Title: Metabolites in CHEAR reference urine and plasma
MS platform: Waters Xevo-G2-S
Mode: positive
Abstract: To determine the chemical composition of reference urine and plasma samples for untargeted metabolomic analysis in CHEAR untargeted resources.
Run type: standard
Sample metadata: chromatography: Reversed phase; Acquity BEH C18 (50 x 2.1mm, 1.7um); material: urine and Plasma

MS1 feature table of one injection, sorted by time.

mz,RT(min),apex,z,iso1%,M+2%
123.082,2.75,5.8e2,-,-,-
460.758,2.75,5.7e2,-,-,-
143.987,2.75,4.9e2,-,-,-
99.516,2.75,4.7e2,-,-,-
140.982,2.75,4.3e2,-,-,-
416.285,2.75,3.5e2,-,-,-
167.991,2.75,3.5e2,-,-,-
472.779,2.75,2.6e2,-,-,-
638.660,2.77,5.2e2,-,-,-
128.952,2.77,4.2e2,-,-,-
639.661,2.77,3.9e2,-,-,-
362.815,2.77,3.3e2,-,-,-
167.010,2.77,3.1e2,-,-,-
358.203,2.77,2.4e2,-,-,-
564.355,2.77,2.3e2,-,-,-
184.107,2.78,6.5e2,-,-,-
267.832,2.78,5.8e2,-,-,-
460.771,2.78,2.9e2,-,-,-
365.866,2.78,2.7e2,-,-,-
302.823,2.80,6.7e2,-,-,-
610.658,2.80,4.8e2,-,-,-
462.745,2.80,3.3e2,-,-,-
131.032,2.80,2.2e2,-,-,-
308.844,2.82,7.6e2,-,-,-
328.238,2.82,7.5e2,-,-,-
538.534,2.82,6.7e2,-,-,-
278.857,2.82,6.6e2,-,-,-
252.061,2.82,6.6e2,-,-,-
384.355,2.82,5.4e2,-,-,-
92.037,2.82,5.4e2,-,-,-
450.729,2.82,5.0e2,-,-,-
565.554,2.82,4.6e2,-,-,-
324.844,2.82,4.1e2,-,-,-
178.048,2.82,3.7e2,-,-,-
213.981,2.84,7.1e2,-,-,-
208.102,2.84,6.1e2,-,-,-
132.041,2.84,4.4e2,-,-,-
133.920,2.84,3.9e2,-,-,-
236.938,2.84,3.9e2,-,-,-
269.829,2.84,3.8e2,-,-,-
524.850,2.84,3.7e2,-,-,-
556.269,2.86,6.7e2,-,-,-
239.147,2.86,5.6e2,-,-,-
143.957,2.86,3.7e2,-,-,-
446.755,2.86,3.1e2,-,-,-
367.866,2.86,2.9e2,-,-,-
638.681,2.86,2.7e2,-,-,-
561.692,2.86,1.9e2,-,-,-
370.842,2.87,6.7e2,-,-,-
173.947,2.87,6.4e2,-,-,-
193.958,2.87,5.3e2,-,-,-
582.566,2.87,5.1e2,-,-,-
147.983,2.87,5.0e2,-,-,-
556.285,2.87,4.8e2,-,-,-
493.738,2.87,4.7e2,-,-,-
460.310,2.87,4.4e2,-,-,-
101.072,2.87,4.3e2,-,-,-
452.721,2.87,3.7e2,-,-,-
207.156,2.87,3.0e2,-,-,-
138.495,2.87,2.8e2,-,-,-
165.995,2.87,2.8e2,-,-,-
326.842,2.87,2.8e2,-,-,-
199.175,2.87,2.7e2,-,-,-
399.233,2.87,2.5e2,-,-,-
116.106,2.89,5.8e2,-,-,-
165.114,2.89,5.5e2,3,44,-
196.000,2.89,4.8e2,-,-,-
280.084,2.89,4.8e2,-,-,-
523.864,2.89,4.7e2,-,-,-
199.970,2.89,4.7e2,-,-,-
178.952,2.89,4.1e2,-,-,-
433.820,2.89,4.1e2,-,-,-
213.112,2.89,3.3e2,-,-,-
195.992,2.91,7.2e2,-,-,-
360.824,2.91,6.9e2,-,-,-
289.895,2.91,6.7e2,-,-,-
193.938,2.91,6.5e2,-,-,-
583.591,2.91,6.1e2,-,-,-
123.078,2.91,5.7e2,-,-,-
384.336,2.91,5.3e2,-,-,-
132.526,2.91,5.2e2,-,-,-
165.110,2.91,5.2e2,-,-,-
312.860,2.91,4.3e2,-,-,-
460.753,2.91,4.0e2,-,-,-
229.900,2.91,3.7e2,-,-,-
491.738,2.91,3.7e2,-,-,-
230.146,2.91,3.6e2,-,-,-
548.361,2.91,3.5e2,-,-,-
314.848,2.91,2.8e2,-,-,-
117.027,2.91,2.8e2,-,-,-
306.865,2.91,2.5e2,-,-,-
583.626,2.91,2.4e2,-,-,-
360.178,2.92,6.0e2,-,-,-
272.894,2.92,5.4e2,-,-,-
460.741,2.92,5.3e2,-,-,-
144.101,2.92,4.8e2,-,-,-
140.985,2.92,4.5e2,-,-,-
386.825,2.92,4.1e2,-,-,-
372.847,2.92,4.0e2,-,-,-
167.155,2.92,4.0e2,-,-,-
